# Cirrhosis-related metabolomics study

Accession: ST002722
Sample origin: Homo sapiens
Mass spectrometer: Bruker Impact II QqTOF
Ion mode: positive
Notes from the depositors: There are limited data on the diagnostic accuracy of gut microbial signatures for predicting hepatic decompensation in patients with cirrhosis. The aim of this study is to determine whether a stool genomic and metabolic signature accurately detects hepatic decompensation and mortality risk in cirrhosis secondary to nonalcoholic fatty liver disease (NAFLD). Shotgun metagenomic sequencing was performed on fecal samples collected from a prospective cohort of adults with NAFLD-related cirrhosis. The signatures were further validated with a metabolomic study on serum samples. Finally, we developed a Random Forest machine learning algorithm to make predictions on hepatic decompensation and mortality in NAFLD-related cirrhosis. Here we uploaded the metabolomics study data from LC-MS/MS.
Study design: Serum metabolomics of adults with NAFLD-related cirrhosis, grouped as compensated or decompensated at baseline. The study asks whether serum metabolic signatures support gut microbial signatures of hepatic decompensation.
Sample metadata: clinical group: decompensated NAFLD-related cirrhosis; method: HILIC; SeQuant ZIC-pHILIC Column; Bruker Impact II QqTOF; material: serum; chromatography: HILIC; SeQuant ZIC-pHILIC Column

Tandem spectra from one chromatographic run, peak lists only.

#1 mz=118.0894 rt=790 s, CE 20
118.090, 100

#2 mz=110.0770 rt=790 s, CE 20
83.063, 93
82.055, 100

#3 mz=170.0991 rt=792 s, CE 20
170.097, 47
126.106, 13
125.074, 10
124.091, 32
109.080, 39
97.078, 22
96.072, 100
95.063, 39

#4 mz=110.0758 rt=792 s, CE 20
83.062, 100
82.055, 89

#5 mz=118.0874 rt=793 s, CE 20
118.090, 100

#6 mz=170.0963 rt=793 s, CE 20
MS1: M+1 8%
170.097, 54
126.107, 30
124.091, 41
109.079, 36
97.079, 19
96.071, 100
95.064, 33
83.064, 16

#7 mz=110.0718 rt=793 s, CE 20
110.074, 80
83.063, 100
82.056, 91
81.047, 84

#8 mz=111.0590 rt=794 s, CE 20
83.063, 92
82.055, 100

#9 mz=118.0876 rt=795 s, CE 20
118.090, 100

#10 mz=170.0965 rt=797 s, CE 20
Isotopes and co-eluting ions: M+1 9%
170.097, 43
126.108, 25
125.074, 15
124.092, 35
109.080, 42
97.078, 16
96.072, 100
95.064, 25
83.064, 11

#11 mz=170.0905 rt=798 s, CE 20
126.108, 22
124.091, 27
109.080, 46
97.078, 20
96.072, 100
95.064, 33
83.064, 12

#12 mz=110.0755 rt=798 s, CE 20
82.056, 100

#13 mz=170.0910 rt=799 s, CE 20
126.106, 19
125.074, 15
124.091, 33
109.080, 38
97.079, 30
96.072, 100
95.064, 34
83.064, 13

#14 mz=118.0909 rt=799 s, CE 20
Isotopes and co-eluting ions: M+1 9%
118.090, 100

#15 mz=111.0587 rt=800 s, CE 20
111.059, 89
83.064, 76
82.055, 100

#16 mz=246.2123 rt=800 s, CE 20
246.210, 100
88.079, 26

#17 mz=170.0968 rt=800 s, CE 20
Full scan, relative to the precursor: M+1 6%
170.098, 35
126.106, 17
124.091, 26
109.080, 41
97.079, 21
96.072, 100
95.064, 23
83.064, 11

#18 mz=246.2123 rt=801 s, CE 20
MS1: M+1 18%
246.211, 100
228.199, 18
88.078, 21
81.073, 18

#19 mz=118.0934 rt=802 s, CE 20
118.091, 100

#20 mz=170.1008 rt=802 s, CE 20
170.098, 46
126.106, 17
124.091, 29
109.080, 24
97.080, 14
96.072, 100
95.064, 29
83.064, 11

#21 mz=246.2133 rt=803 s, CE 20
246.212, 100
88.080, 21

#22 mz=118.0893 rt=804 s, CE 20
118.090, 100

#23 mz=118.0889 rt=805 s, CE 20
118.090, 100

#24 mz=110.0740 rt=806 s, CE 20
83.063, 76
82.056, 100

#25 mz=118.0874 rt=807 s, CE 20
118.090, 100

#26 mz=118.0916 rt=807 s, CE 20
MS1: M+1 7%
118.090, 100

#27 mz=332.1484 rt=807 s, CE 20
332.150, 100

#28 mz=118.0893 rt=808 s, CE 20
118.090, 100

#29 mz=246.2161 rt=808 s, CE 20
88.079, 100

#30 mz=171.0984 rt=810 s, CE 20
126.106, 22
124.091, 31
109.081, 43
97.079, 17
96.072, 100
95.064, 38

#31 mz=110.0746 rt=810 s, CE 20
83.063, 100

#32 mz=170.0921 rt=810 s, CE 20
126.108, 22
124.091, 42
109.080, 37
97.078, 27
96.071, 100
95.064, 30
83.064, 21

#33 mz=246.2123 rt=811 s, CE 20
246.212, 100
228.202, 15
88.079, 22
81.073, 17

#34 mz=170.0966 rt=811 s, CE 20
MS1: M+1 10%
170.098, 58
126.108, 19
124.090, 26
109.081, 32
97.079, 15
96.072, 100
95.063, 31

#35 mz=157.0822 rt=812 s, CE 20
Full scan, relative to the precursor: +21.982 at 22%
111.078, 8
111.059, 3
110.075, 100
98.979, 4
95.064, 7
93.048, 10
83.063, 18
82.056, 7
81.048, 2

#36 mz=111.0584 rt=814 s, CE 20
83.062, 73
82.055, 100

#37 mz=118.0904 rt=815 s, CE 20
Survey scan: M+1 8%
118.090, 100

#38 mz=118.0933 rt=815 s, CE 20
118.090, 100

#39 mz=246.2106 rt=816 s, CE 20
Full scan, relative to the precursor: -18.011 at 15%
246.213, 100
228.198, 29
88.079, 22

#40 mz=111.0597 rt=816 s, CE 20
111.060, 92
83.064, 90
82.055, 100
